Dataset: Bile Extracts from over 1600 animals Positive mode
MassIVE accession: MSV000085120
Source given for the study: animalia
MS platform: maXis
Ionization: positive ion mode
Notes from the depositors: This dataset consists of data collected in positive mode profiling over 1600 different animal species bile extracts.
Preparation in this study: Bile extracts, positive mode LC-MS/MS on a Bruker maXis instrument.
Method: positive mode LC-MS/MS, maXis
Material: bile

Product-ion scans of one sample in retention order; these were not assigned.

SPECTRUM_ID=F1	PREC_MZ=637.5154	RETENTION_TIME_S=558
m/z (Th)|RelativeIntensity
135.9788|43
158.9229|44
158.9669|195
159.9637|39
161.0795|42
200.9525|161
226.8672|41
226.9478|597
237.1446|439
237.2236|42
238.1513|118
265.1770|210
266.1813|55
267.0696|37
267.1563|322
268.1610|40
269.1705|999
270.1290|44
270.1503|60
270.1748|125
283.2652|66
294.9336|67
362.8517|42
634.5021|54
635.3484|41
635.4844|107
635.5416|38
637.5110|500
$$$$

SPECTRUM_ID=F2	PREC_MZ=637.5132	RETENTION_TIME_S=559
m/z (Th)|RelativeIntensity
158.9633|243
163.1479|33
175.1474|36
200.9481|59
212.9960|32
226.9452|421
237.1440|370
238.1472|34
240.8510|41
265.1750|128
266.1458|33
266.1751|79
267.1192|52
267.1531|139
268.1496|69
269.1694|999
270.1718|200
271.1221|43
271.1532|43
362.9241|41
369.3302|54
634.5141|89
635.5015|84
637.5176|742
$$$$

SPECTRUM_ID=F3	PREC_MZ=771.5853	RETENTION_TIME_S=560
m/z (Th)|RelativeIntensity
158.9655|107
184.0710|126
226.9486|693
269.1721|213
358.1958|109
362.9217|103
385.2221|101
387.2495|178
388.2626|74
389.2643|999
390.2668|180
391.2452|682
392.2488|106
402.2046|67
403.2473|295
404.2469|231
405.2547|350
406.2513|121
407.1793|73
407.2363|328
419.2821|95
420.2609|65
637.5118|449
638.4955|85
768.5964|64
769.5012|110
769.6038|686
771.5847|715
$$$$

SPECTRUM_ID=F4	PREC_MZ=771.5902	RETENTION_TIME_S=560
m/z (Th)|RelativeIntensity
184.0690|282
226.9503|584
269.1772|179
359.2098|90
362.9232|131
369.3278|77
371.2125|116
387.2437|104
389.2648|999
390.2331|167
390.2677|204
391.2473|589
392.2461|147
401.2247|126
402.2341|125
403.2366|315
404.2292|120
404.2549|143
405.2138|137
405.2599|331
406.2404|71
406.2625|74
407.2335|387
419.2733|93
637.5133|339
638.5217|149
769.6038|751
771.5916|834
$$$$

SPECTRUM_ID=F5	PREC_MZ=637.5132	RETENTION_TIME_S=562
m/z (Th)|RelativeIntensity
147.1129|30
158.9686|88
161.1171|21
203.1814|23
226.9500|165
237.1468|320
238.1462|66
264.2600|37
265.1722|46
267.1550|112
268.1658|39
269.1708|999
270.1748|130
369.3374|21
569.3433|21
569.3821|47
570.3856|21
634.5241|23
635.5168|23
637.5181|623
$$$$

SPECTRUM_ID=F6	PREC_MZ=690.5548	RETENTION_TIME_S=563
m/z (Th)|RelativeIntensity
110.1080|37
149.1220|47
158.9699|126
161.1358|91
200.9530|60
201.1701|37
216.9236|244
218.9198|51
226.9500|203
262.1957|55
297.1663|52
304.2646|51
308.2165|58
317.1679|529
318.1730|401
319.1854|999
320.1865|285
321.1946|69
323.2119|58
323.2349|64
324.2165|38
325.1972|297
352.8997|43
369.3527|145
686.5321|77
687.5207|374
688.4619|50
688.5286|165
$$$$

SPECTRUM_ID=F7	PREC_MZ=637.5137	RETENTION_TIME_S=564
m/z (Th)|RelativeIntensity
158.9620|55
161.1308|25
226.9529|140
237.1441|367
238.1486|61
267.1552|71
268.1477|23
269.1707|999
270.1727|135
369.3231|25
369.3498|27
569.3440|35
569.3821|39
635.5209|23
637.5146|421
$$$$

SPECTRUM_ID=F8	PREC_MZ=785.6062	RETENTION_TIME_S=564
m/z (Th)|RelativeIntensity
151.1440|33
175.1499|33
184.0673|45
200.9561|32
226.9505|54
349.1944|34
369.3476|44
370.3479|32
371.2558|53
386.2114|51
386.2379|30
387.2403|26
389.2037|25
391.2453|41
401.2747|31
403.2584|45
404.2445|26
417.2579|55
418.2280|87
418.2595|130
419.2754|999
420.2768|219
421.2493|57
701.4595|28
783.1813|31
783.4637|26
783.6114|39
785.6023|656
$$$$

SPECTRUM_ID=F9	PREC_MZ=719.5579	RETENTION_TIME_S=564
m/z (Th)|RelativeIntensity
147.1170|40
161.1318|41
175.1469|24
184.0672|48
226.9511|26
316.1886|27
331.2469|22
348.2103|142
349.1963|999
350.2014|237
351.1941|36
369.3432|61
716.5317|61
716.6057|24
717.4622|52
717.5430|269
719.5553|606
$$$$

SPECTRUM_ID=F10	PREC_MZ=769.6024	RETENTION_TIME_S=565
m/z (Th)|RelativeIntensity
147.1122|53
158.9675|59
184.0706|128
226.9501|492
269.1709|98
317.1724|57
341.2041|51
356.2152|95
362.9302|58
371.2308|66
387.2350|70
388.2476|71
389.2613|999
390.2622|348
391.2486|510
401.2116|53
402.2254|61
402.2510|57
403.2414|216
404.2116|51
404.2622|95
405.2226|84
405.2543|190
637.5212|246
638.5222|55
711.5701|61
767.4829|52
769.6070|919
$$$$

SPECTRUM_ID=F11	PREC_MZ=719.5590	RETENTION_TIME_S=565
m/z (Th)|RelativeIntensity
161.1310|29
316.1939|23
331.2494|35
348.2153|69
349.1072|26
349.1952|999
350.1969|187
351.1984|38
369.3496|45
716.5568|72
717.5444|184
719.5555|611
$$$$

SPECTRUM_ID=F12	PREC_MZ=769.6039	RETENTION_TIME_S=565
m/z (Th)|RelativeIntensity
158.9632|90
184.0701|73
226.9489|300
269.1651|105
294.9397|49
341.2102|37
362.9238|78
369.3428|39
371.2482|41
373.2199|41
387.2417|101
388.1888|40
388.2445|56
389.2617|999
390.2214|61
390.2665|226
391.2419|283
392.2018|46
392.2532|59
401.2254|48
402.2656|58
403.2132|76
403.2429|100
405.2466|116
637.5091|201
638.5179|69
767.5519|57
769.6032|644
$$$$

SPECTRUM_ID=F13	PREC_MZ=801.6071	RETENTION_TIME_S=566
m/z (Th)|RelativeIntensity
226.9451|193
335.1778|69
349.1971|79
389.2357|97
400.2108|87
401.2520|132
403.2424|68
417.2609|149
419.2741|999
420.2229|107
420.2760|347
421.2646|105
431.2469|99
432.2674|513
433.2585|368
434.2414|194
434.2709|187
435.1948|68
435.2611|160
436.2578|125
731.4825|69
731.5687|170
732.5801|96
743.5764|69
798.6121|73
799.3963|64
799.6206|672
801.6021|668
$$$$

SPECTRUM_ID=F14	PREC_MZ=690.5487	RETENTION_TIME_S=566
m/z (Th)|RelativeIntensity
123.1128|55
147.1168|130
159.1136|52
161.1333|83
184.0717|100
193.1984|74
200.9598|77
226.9501|199
227.9697|53
233.2329|67
295.8586|55
303.2383|53
317.1571|291
318.1690|469
319.1827|999
320.1872|243
321.1943|56
323.2147|140
324.2212|114
325.1567|103
325.1958|620
369.3528|88
686.5183|87
687.4041|56
687.5281|393
688.4731|79
688.5413|97
690.5494|280
$$$$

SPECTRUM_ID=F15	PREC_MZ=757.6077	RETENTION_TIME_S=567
m/z (Th)|RelativeIntensity
184.0753|46
341.2072|55
359.2202|61
371.2545|34
377.2261|67
387.2484|26
389.2643|999
390.2670|247
391.2442|575
392.2452|98
755.5974|42
757.6065|801
$$$$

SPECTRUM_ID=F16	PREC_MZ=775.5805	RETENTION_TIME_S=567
m/z (Th)|RelativeIntensity
161.1316|50
200.9535|81
237.1459|61
257.2191|50
269.1665|84
317.1720|121
375.1956|55
387.2466|109
389.1743|65
389.2293|261
390.2660|57
391.2449|990
392.2500|197
404.2457|71
405.2321|271
406.2675|95
407.2375|530
408.2409|144
637.4570|60
637.5272|303
638.5170|220
639.5082|51
755.5971|62
771.5851|159
772.5295|79
772.5869|231
773.6020|773
775.5897|999
$$$$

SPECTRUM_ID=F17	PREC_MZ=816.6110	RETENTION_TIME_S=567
m/z (Th)|RelativeIntensity
184.0744|194
226.9510|181
389.2598|100
391.2556|76
415.2388|139
416.2430|160
418.2432|89
434.2740|95
436.2713|75
446.2866|70
447.2678|400
448.2679|315
449.2648|216
449.2903|243
450.2622|143
450.2905|160
451.2760|101
745.5712|73
747.6053|72
757.6152|291
758.5448|66
758.6164|110
784.5689|113
786.6016|70
813.6214|97
814.5776|80
814.6257|140
816.6177|999
$$$$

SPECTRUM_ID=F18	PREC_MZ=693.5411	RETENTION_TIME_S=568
m/z (Th)|RelativeIntensity
133.1021|49
158.9628|118
184.0768|51
200.9502|76
201.1700|39
216.9284|132
218.9135|44
226.9473|153
262.1829|48
269.1674|72
276.1899|38
293.1753|41
298.1848|39
319.1916|85
319.2659|58
323.1710|37
323.2159|122
324.1953|62
324.2241|56
325.1982|999
326.2003|136
330.1949|71
331.1869|38
370.3638|38
637.5106|37
690.5507|164
691.5615|171
693.5317|516
$$$$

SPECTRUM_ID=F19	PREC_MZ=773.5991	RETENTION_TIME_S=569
m/z (Th)|RelativeIntensity
158.9650|76
195.0964|61
226.9487|124
237.1509|95
269.1728|144
317.1718|71
341.1912|74
387.2459|116
389.2592|338
390.2606|152
391.2432|999
392.2472|179
393.2478|60
402.2324|58
402.2602|63
403.2481|158
404.2380|77
405.2563|325
406.2609|96
407.2410|394
408.2442|188
637.5105|271
638.5052|97
755.5854|61
769.6005|133
770.6149|205
771.5822|524
773.5933|876
$$$$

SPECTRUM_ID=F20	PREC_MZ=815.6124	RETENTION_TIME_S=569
m/z (Th)|RelativeIntensity
184.0736|259
200.9533|97
377.2255|119
383.2162|156
389.2581|153
415.2392|87
416.2406|62
417.2470|60
447.2722|367
448.2178|77
448.2686|280
449.2547|79
449.2906|65
450.2855|114
451.2596|62
744.5759|61
745.5527|86
745.5908|115
757.6113|300
758.6119|159
759.5970|79
784.5719|71
785.5760|77
786.6271|94
812.6254|70
813.6055|96
813.6521|103
815.6185|999
$$$$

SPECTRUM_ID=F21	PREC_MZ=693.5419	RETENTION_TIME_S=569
m/z (Th)|RelativeIntensity
158.9631|41
161.1291|32
173.1450|32
184.0727|31
200.9498|61
216.9212|140
218.9194|38
226.9513|162
277.1581|38
293.1670|39
316.1816|55
317.1708|42
319.1875|130
323.2164|65
325.1973|999
326.1968|243
327.2068|46
330.2051|50
369.3646|31
637.5053|37
690.4380|42
690.4869|64
690.5471|95
690.5951|85
691.4750|46
691.5379|80
691.5668|94
693.5369|424
$$$$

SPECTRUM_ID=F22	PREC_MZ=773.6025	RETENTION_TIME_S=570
m/z (Th)|RelativeIntensity
226.9506|151
269.1675|131
317.1767|61
335.1937|47
359.2188|52
387.2476|97
389.2631|256
390.2656|133
391.2401|999
392.2492|208
393.2453|58
402.2657|84
403.2222|61
403.2510|61
404.2166|48
404.2447|87
405.2291|186
405.2628|244
406.2576|56
407.2390|299
408.2421|80
637.5224|204
638.5193|161
755.5969|58
769.6025|124
770.6015|149
771.5924|465
773.6116|841
$$$$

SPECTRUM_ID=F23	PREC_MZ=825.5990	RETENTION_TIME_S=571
m/z (Th)|RelativeIntensity
216.9247|32
223.0798|30
226.9552|35
317.1697|64
369.3533|93
389.1862|75
389.2605|645
390.2223|50
390.2730|199
391.2456|64
439.2694|34
460.2616|32
462.2764|37
755.5724|42
756.5397|36
757.3871|41
757.6077|999
758.4807|75
758.6184|661
759.4679|44
759.5307|77
759.6005|346
760.5421|37
760.5931|131
761.6014|42
821.5675|33
822.6209|51
825.6081|36
$$$$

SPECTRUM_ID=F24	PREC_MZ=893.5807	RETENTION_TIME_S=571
m/z (Th)|RelativeIntensity
107.9662|35
158.9630|72
216.9206|64
226.9552|61
255.1718|22
264.2664|31
274.2132|24
389.2650|580
390.2257|59
390.2631|98
391.2536|31
525.2941|22
529.3077|30
591.4843|26
691.5510|23
756.5538|25
757.3533|24
757.4106|22
757.6116|999
758.4885|64
758.6086|458
759.6115|242
760.5436|31
760.6061|48
761.5981|30
890.5925|22
890.6437|23
891.6064|31
$$$$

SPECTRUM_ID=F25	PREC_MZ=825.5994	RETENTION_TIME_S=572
m/z (Th)|RelativeIntensity
102.0581|22
123.1168|29
135.1111|30
146.9831|22
161.1267|25
184.0645|35
222.1545|25
226.9514|22
317.1746|23
318.1748|20
369.3582|37
389.2662|736
390.2662|166
391.2203|34
391.2693|66
445.2594|22
460.2740|36
461.2615|22
755.5806|20
756.3891|24
757.2864|28
757.4587|47
757.6119|999
758.4028|33
758.4885|35
758.6073|526
759.5922|221
760.5897|87
$$$$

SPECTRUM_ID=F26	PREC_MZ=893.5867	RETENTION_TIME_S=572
m/z (Th)|RelativeIntensity
226.9463|36
288.1015|22
362.9386|23
369.1669|20
369.3503|22
389.2655|575
390.2158|30
390.2684|147
391.2569|28
391.2799|43
414.2404|21
529.3066|38
571.5461|23
651.4783|21
755.5909|28
756.5933|23
757.4014|34
757.6103|999
758.4384|20
758.6169|500
759.4819|32
759.6157|259
760.5244|27
760.6075|51
761.6001|25
890.6420|30
891.6318|37
891.6804|28
$$$$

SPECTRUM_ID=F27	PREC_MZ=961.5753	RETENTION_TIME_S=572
m/z (Th)|RelativeIntensity
158.9644|395
226.9524|999
227.9554|56
389.2625|104
595.3393|22
757.6168|280
758.5342|55
758.6152|166
759.4719|32
759.5988|85
760.5706|26
795.5575|29
958.6924|20
959.7527|20
$$$$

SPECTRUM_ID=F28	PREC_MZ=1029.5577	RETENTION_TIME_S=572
m/z (Th)|RelativeIntensity
158.9655|271
216.9366|40
226.9524|999
228.9648|39
236.1687|34
270.8895|37
294.9221|57
294.9429|103
319.1578|35
389.1800|39
389.2382|114
389.2724|182
390.2694|68
488.8619|44
757.3499|36
757.4550|45
757.5113|90
757.6116|792
758.0717|37
758.4935|54
758.5588|114
758.6165|375
759.6118|151
760.5865|58
$$$$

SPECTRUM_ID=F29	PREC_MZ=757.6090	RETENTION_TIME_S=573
m/z (Th)|RelativeIntensity
371.2553|27
389.2647|999
390.2682|241
391.2455|105
392.2490|22
757.6085|871
$$$$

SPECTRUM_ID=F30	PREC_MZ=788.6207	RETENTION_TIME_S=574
m/z (Th)|RelativeIntensity
146.9829|31
184.0685|44
195.0985|37
200.9548|34
223.1306|37
316.1817|32
317.1709|36
335.1843|33
387.2226|34
387.2510|35
388.2099|48
391.1617|31
416.2291|40
417.2652|54
418.1990|32
418.2564|134
419.2736|999
420.2753|531
421.2545|214
422.2596|135
719.5923|35
741.5753|33
771.5964|33
785.4628|31
785.5994|202
786.5191|85
786.6099|269
788.6178|728
$$$$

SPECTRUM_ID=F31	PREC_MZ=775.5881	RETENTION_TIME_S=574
m/z (Th)|RelativeIntensity
193.0790|88
317.1329|68
317.1732|208
373.1957|120
375.2114|85
387.2449|123
389.1868|67
389.2256|171
390.2261|102
390.2693|68
391.2436|999
392.2456|262
404.2480|156
405.2018|109
405.2619|394
406.2518|200
407.2407|499
408.2373|189
637.5203|179
638.4666|61
638.5295|128
685.5183|81
703.4636|66
755.5851|68
771.5915|202
772.5974|290
773.5949|874
775.5868|836
$$$$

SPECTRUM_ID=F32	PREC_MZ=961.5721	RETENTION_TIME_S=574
m/z (Th)|RelativeIntensity
158.9628|473
216.9232|21
226.9515|999
389.2687|114
390.2800|24
391.2483|27
757.6076|252
758.5298|29
758.6128|190
759.5651|34
759.6099|63
760.6022|24
$$$$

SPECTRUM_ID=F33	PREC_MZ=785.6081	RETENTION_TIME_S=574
m/z (Th)|RelativeIntensity
147.1123|48
184.0647|36
201.1648|32
369.2367|29
369.3467|67
370.3513|50
371.2125|26
386.2294|40
387.2262|46
389.2692|29
401.2623|44
403.2531|32
405.2575|37
416.2363|102
417.2156|33
417.2617|69
418.2516|108
419.2777|999
420.2031|58
420.2773|233
421.2508|131
716.5555|42
719.5486|46
720.5428|31
783.6084|46
783.6411|50
783.6951|30
785.5999|405
$$$$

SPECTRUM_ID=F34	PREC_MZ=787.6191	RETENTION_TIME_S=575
m/z (Th)|RelativeIntensity
184.0731|35
317.1696|40
371.2473|22
386.2022|24
386.2323|35
387.2476|40
388.2518|22
389.1861|33
389.2162|28
401.2637|35
403.2580|31
405.2591|23
407.2495|26
416.2377|80
417.2257|30
418.2544|145
419.2734|999
420.2725|413
421.1921|31
421.2545|133
422.2404|47
422.2799|45
783.6062|27
784.5950|78
785.3909|29
785.4863|44
785.6060|257
787.6166|795
$$$$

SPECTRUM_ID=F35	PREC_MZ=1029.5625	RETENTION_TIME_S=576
m/z (Th)|RelativeIntensity
158.9302|50
158.9652|394
158.9969|43
176.9739|47
184.8814|37
216.9243|53
226.9517|999
252.8738|40
294.9391|179
389.2708|302
390.2692|57
391.2688|47
556.8809|48
585.4467|44
731.5512|42
753.5833|43
757.3951|43
757.4465|65
757.6088|812
758.5102|78
758.6140|513
759.5328|56
759.6108|127
760.5588|59
760.6116|55
906.7342|41
1026.7054|48
$$$$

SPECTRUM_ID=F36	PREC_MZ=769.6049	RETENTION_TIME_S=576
m/z (Th)|RelativeIntensity
184.0734|112
226.9469|318
269.1610|131
359.2209|64
362.9287|82
371.2004|65
373.2001|68
383.2231|63
387.1938|82
387.2311|162
388.2572|146
389.2604|963
390.2013|79
390.2723|225
391.2442|999
392.2487|119
401.1930|62
401.2350|188
402.2292|175
403.2417|240
404.1949|74
404.2390|159
405.2328|127
405.2576|143
406.2565|74
637.5228|124
767.5735|119
769.6057|919
$$$$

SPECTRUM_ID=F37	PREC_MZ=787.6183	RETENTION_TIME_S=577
m/z (Th)|RelativeIntensity
176.0713|23
369.2405|21
386.2331|22
403.2479|24
416.2377|59
417.2589|34
418.2519|71
419.2765|999
420.2771|361
421.2629|112
784.5897|40
785.5964|132
787.6171|829
$$$$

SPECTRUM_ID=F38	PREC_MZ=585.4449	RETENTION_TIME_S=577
m/z (Th)|RelativeIntensity
176.0550|96
329.1576|38
471.3503|38
529.3654|83
585.4465|999
$$$$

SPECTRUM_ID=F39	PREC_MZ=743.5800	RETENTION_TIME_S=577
m/z (Th)|RelativeIntensity
200.9528|294
226.9541|101
342.2043|112
349.1969|372
359.2159|217
360.2240|97
361.2323|737
362.2350|218
363.1805|114
369.3541|109
372.2092|118
373.2050|113
374.1500|99
374.2269|410
375.2395|602
376.1964|87
376.2230|121
376.2533|263
377.2294|843
378.2334|260
391.2390|107
391.2515|124
672.6142|314
673.6309|318
674.5968|92
740.5191|123
741.5509|157
743.5764|999
$$$$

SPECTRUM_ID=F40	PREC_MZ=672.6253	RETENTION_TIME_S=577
m/z (Th)|RelativeIntensity
200.9485|85
243.9510|44
262.2082|49
302.1635|97
303.1741|63
304.1787|59
317.2550|61
381.3300|51
669.4703|45
670.5272|173
670.6185|48
672.6216|999
$$$$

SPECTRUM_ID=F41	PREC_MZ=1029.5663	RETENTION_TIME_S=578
m/z (Th)|RelativeIntensity
146.9723|37
158.9657|172
216.9254|53
226.9098|87
226.9475|999
227.9541|58
238.1046|35
263.0174|33
294.9320|113
303.1884|37
317.0097|41
389.2644|119
390.2650|90
420.8809|65
757.6149|714
758.4329|42
758.5232|46
758.6152|386
759.4257|37
759.6113|224
760.5698|34
760.6140|70
896.8416|33
1027.4598|34
$$$$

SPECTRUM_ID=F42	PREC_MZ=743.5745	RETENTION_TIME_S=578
m/z (Th)|RelativeIntensity
147.1199|100
200.9537|178
336.9287|143
342.1870|141
349.1932|452
350.1930|74
359.2139|273
361.1515|94
361.2321|944
362.2408|230
363.2137|156
369.3503|119
373.2250|155
374.2281|450
375.2458|989
376.1754|86
376.2480|244
377.2282|796
378.2169|182
379.2354|147
672.5620|127
672.6315|348
673.6179|177
674.6389|102
727.5720|76
728.5718|72
741.5535|281
743.5747|999
$$$$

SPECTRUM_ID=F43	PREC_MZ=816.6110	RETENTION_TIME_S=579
m/z (Th)|RelativeIntensity
135.1167|88
184.0738|168
226.9507|126
270.9673|93
369.3538|171
383.2213|90
389.2465|388
410.1846|89
415.2289|106
416.2288|155
418.2574|138
419.2355|100
432.2704|116
433.2437|121
435.2528|104
447.2761|202
448.1887|95
448.2675|458
449.2790|271
450.2845|235
745.5637|89
746.5481|98
757.6066|592
758.5522|103
758.6028|234
813.6185|102
814.6266|220
816.6108|999
$$$$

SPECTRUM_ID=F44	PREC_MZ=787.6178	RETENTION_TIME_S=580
m/z (Th)|RelativeIntensity
416.2427|21
418.2489|35
419.2737|999
420.2756|357
421.2767|59
784.5831|21
785.5961|73
787.6197|819
$$$$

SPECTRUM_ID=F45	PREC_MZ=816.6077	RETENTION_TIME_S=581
m/z (Th)|RelativeIntensity
184.0649|201
210.1440|149
226.9453|83
369.3499|184
383.2252|87
389.2361|188
389.2673|167
390.2724|100
414.2198|150
416.2455|107
417.2458|151
418.2518|121
447.2723|187
448.2546|348
449.2148|138
449.2755|256
450.2839|228
684.4901|100
745.5803|120
747.6157|90
757.6138|367
758.5618|139
758.6153|340
759.6132|167
760.5864|115
813.6365|178
814.6128|147
816.6161|999
$$$$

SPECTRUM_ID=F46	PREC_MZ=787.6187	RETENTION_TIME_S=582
m/z (Th)|RelativeIntensity
418.2559|33
419.2738|999
420.2760|322
421.2731|49
785.6111|52
787.6192|881
$$$$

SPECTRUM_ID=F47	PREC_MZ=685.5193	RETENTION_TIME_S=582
m/z (Th)|RelativeIntensity
109.0953|25
161.1341|34
316.1863|999
317.0962|33
317.1722|891
318.1199|23
318.1738|247
319.1783|39
685.5171|409
$$$$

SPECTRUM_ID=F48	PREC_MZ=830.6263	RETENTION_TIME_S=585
m/z (Th)|RelativeIntensity
226.9540|265
269.1698|269
342.2251|109
389.2627|225
390.2414|217
390.2687|170
391.2369|145
393.2462|127
419.2786|132
430.2585|191
446.2798|170
448.2605|127
449.2922|168
462.2078|147
462.2776|481
463.2609|169
464.2975|192
758.6065|352
759.4401|131
759.5223|238
759.5871|581
760.5992|332
761.5663|162
798.5924|241
799.5875|142
827.7355|198
828.6257|183
830.6243|999
$$$$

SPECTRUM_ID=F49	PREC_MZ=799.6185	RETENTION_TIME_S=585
m/z (Th)|RelativeIntensity
226.9513|219
316.2963|87
369.2091|89
369.2375|162
369.3437|123
389.2657|279
417.2580|118
419.1873|97
419.2739|999
420.2856|162
421.2572|100
428.2623|83
432.2597|227
433.2383|97
433.2650|155
434.2141|83
434.2854|128
435.2891|149
663.4702|144
672.6165|110
728.5418|101
731.5202|100
757.6113|121
758.6040|129
796.6471|84
797.5434|127
797.6062|147
799.6217|638
$$$$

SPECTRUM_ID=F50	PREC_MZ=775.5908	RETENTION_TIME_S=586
m/z (Th)|RelativeIntensity
195.1017|116
200.9500|327
223.1264|89
226.9394|105
335.1831|195
369.3441|145
385.2450|113
389.2293|184
390.2632|92
391.2394|522
392.2468|260
403.2131|116
403.2567|157
404.2489|344
405.1657|101
405.2589|384
406.2663|179
407.2245|298
407.2412|324
408.2476|118
409.2599|93
419.2667|88
637.5001|98
771.5829|373
772.5605|220
772.6020|283
773.5229|221
773.5974|999
$$$$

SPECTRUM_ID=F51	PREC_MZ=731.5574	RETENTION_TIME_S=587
m/z (Th)|RelativeIntensity
109.0934|47
123.1166|55
147.1189|80
161.1309|75
184.0695|267
215.1786|53
226.9507|105
316.1863|59
328.1701|127
343.2147|77
348.2035|75
349.1963|835
350.1969|178
360.2080|289
361.2277|206
362.2308|157
363.2114|999
364.1665|64
364.2200|239
369.3472|75
377.2254|103
383.3333|72
687.4333|71
728.5626|233
729.4306|47
729.5711|195
729.6279|70
731.5590|881
$$$$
